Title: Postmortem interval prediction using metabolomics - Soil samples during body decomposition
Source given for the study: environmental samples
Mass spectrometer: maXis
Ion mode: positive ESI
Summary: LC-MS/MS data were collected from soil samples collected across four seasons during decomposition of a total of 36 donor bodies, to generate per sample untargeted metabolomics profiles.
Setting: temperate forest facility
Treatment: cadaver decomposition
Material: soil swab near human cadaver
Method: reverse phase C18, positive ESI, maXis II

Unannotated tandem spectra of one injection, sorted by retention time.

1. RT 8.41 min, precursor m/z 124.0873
strong (>30%): 124.088
medium (5-30%): 123.034 124.054

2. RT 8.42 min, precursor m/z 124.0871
strong (>30%): 124.086
medium (5-30%): 83.061

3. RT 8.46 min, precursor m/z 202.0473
strong (>30%): 161.085

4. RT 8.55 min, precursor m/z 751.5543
strong (>30%): 171.136 199.168 227.198 255.231
medium (5-30%): 172.138 200.172 228.202 256.231
weak (<5%): 173.139 201.168 215.161 229.205 243.182 271.226 331.247 339.322 359.275 387.310 751.558

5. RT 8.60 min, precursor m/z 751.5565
strong (>30%): 171.139 199.170 227.201 255.235
medium (5-30%): 99.085 171.081 172.141 199.105 200.063 200.167 227.166 228.205 249.097 255.187 256.234 280.230 294.217 303.211 339.331 359.283 527.213 715.539 732.566 735.586 748.495 748.553
weak (<5%): 137.057 153.089 187.105 257.235 283.264 456.328 493.321 496.333 565.228 623.511

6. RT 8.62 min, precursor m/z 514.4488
strong (>30%): 226.218 514.453
medium (5-30%): 118.097 151.110 175.142 198.185 201.774 226.144 227.192 227.224 228.118 228.185 255.227 282.232 284.153 291.194 324.306 329.323 332.275 333.295 339.291 341.306 360.314 511.412
weak (<5%): 122.981 185.138 191.145 191.168 226.079 254.252 255.251 267.253 304.233 323.288 509.432 512.539

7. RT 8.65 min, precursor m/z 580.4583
strong (>30%): 580.451
medium (5-30%): 135.123 167.104 169.122 227.186 232.112 251.189 267.145 277.209 283.242 296.220 298.124 308.723 309.281 340.285 385.254 559.471 562.460 577.372 577.458 578.446
weak (<5%): 109.091 111.054 136.123 151.110 161.985 173.125 173.157 200.130 241.147 264.234 268.155 283.269 340.323 515.936 577.523

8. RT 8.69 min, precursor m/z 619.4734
strong (>30%): 171.137 199.169 227.198 255.231
medium (5-30%): 172.141 228.202 255.192 256.234 617.502
weak (<5%): 109.053 109.107 119.089 128.120 135.118 149.139 193.101 200.173 201.170 211.196 214.149 221.937 227.141 228.172 240.157 256.158 256.203 271.237 309.196 313.265 327.221 332.257 387.292 602.425 616.380 617.406 617.459

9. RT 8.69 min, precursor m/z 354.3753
strong (>30%): 98.984 227.116 284.292
medium (5-30%): 99.057 132.086 137.139 206.008 222.048 277.118 283.213 285.250 285.290 312.703 345.782

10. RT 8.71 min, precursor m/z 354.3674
strong (>30%): 354.366
medium (5-30%): 222.055 240.188 280.242 284.287
weak (<5%): 313.203 352.356

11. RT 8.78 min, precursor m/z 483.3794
strong (>30%): 483.384
medium (5-30%): 95.089 135.099 135.116 163.152 190.114 191.179 203.184 215.184 230.143 231.173 243.121 283.279 287.238 423.361 435.679 465.389
weak (<5%): 106.049 161.045 163.102 199.133 205.163 215.166 226.210 233.174 235.166 240.159 269.068 269.224 288.219 313.251 328.945 405.351 423.221 467.390 481.365

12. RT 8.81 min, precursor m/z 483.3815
strong (>30%): 483.379
medium (5-30%): 161.129 163.144 173.125 175.152 191.166 198.178 201.130 213.144 217.197 226.199 236.212 245.232 247.183 251.210 254.185 264.261 297.204 312.123 317.217 407.356 411.208 424.340 443.352 464.397 465.376 465.492 467.384
weak (<5%): 139.076 144.068 227.183 228.754 337.708 464.253
